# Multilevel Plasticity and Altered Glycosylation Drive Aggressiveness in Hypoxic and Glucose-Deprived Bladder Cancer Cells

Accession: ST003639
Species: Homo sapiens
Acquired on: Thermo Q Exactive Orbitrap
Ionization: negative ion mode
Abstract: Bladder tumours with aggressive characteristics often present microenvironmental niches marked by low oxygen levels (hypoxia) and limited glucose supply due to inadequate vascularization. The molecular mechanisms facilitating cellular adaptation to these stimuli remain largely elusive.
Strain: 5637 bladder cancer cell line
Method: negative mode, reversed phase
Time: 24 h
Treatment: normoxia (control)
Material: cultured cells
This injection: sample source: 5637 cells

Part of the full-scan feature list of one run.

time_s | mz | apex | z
874 | 129.0913 | 4.6e4 | -
874 | 281.8167 | 4.3e4 | -
874 | 788.5491 | 4.2e4 | -
875 | 127.9264 | 8.3e4 | -
875 | 463.2860 | 7.1e4 | -
875 | 313.0795 | 5.4e4 | -
875 | 118.0219 | 5.0e4 | -
875 | 194.8898 | 4.5e4 | -
877 | 859.5290 | 2.7e5 | -
877 | 112.9913 | 5.4e4 | -
878 | 146.0198 | 8.9e4 | -
878 | 824.5464 | 4.1e4 | -
879 | 702.5188 | 2.2e5 | -
879 | 504.7281 | 6.2e4 | -
879 | 723.5002 | 5.6e4 | -
879 | 433.3469 | 5.0e4 | -
879 | 671.4690 | 4.8e4 | -
879 | 152.9857 | 4.8e4 | -
879 | 173.0816 | 4.7e4 | -
879 | 151.0143 | 4.4e4 | -
879 | 110.9748 | 4.2e4 | -
881 | 182.9852 | 1.0e5 | -
881 | 143.9272 | 4.5e4 | -
882 | 187.0134 | 5.1e5 | -
882 | 116.9333 | 1.9e5 | -
882 | 200.0326 | 4.6e4 | -
882 | 842.5505 | 4.6e4 | -
882 | 348.8706 | 4.4e4 | -
882 | 188.9354 | 4.3e4 | -
883 | 145.9993 | 1.3e5 | -
883 | 268.0060 | 8.2e4 | -
883 | 98.1727 | 5.6e4 | -
883 | 870.5737 | 5.3e4 | -
883 | 220.9626 | 5.0e4 | -
883 | 115.9268 | 4.7e4 | -
883 | 854.5910 | 4.2e4 | -
883 | 128.0345 | 4.0e4 | -
885 | 701.5153 | 4.3e5 | -
885 | 127.9264 | 8.2e4 | -
885 | 828.5739 | 4.7e4 | -
